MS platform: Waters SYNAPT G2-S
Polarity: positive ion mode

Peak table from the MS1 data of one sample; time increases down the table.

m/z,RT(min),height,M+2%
180.987,0.39,6.1e2,-
189.047,0.44,5.9e3,-
143.042,0.44,3.7e3,-
144.992,0.44,2.5e3,-
202.971,0.46,7.4e3,-
124.036,0.46,5.4e3,-
126.973,0.46,5.1e3,-
224.941,0.46,3.0e3,-
103.018,0.46,1.7e3,-
127.974,0.46,1.6e3,-
125.987,0.46,1.2e3,-
291.155,0.48,4.8e3,-
273.145,0.48,4.3e3,-
189.160,0.49,4.1e3,-
395.095,0.53,1.8e3,-
250.094,0.53,1.7e3,-
100.076,0.53,8.3e2,-
160.097,0.55,5.0e3,-
689.210,0.55,3.5e3,-
157.061,0.55,1.7e3,-
171.077,0.57,7.7e3,-
110.072,0.57,5.8e3,-
248.113,0.57,5.5e3,-
152.082,0.57,4.4e3,-
129.103,0.57,4.0e3,-
102.055,0.57,3.4e3,-
125.071,0.57,3.2e3,-
156.077,0.57,3.1e3,-
180.077,0.57,2.2e3,-
453.124,0.57,2.0e3,-
293.064,0.57,1.4e3,-
225.087,0.57,1.2e3,-
351.069,0.57,1.1e3,-
257.075,0.57,8.9e2,-
206.102,0.57,7.6e2,-
335.095,0.57,6.5e2,-
187.108,0.59,4.1e3,-
245.113,0.59,3.3e3,-
265.085,0.59,3.2e3,-
260.113,0.59,3.0e3,-
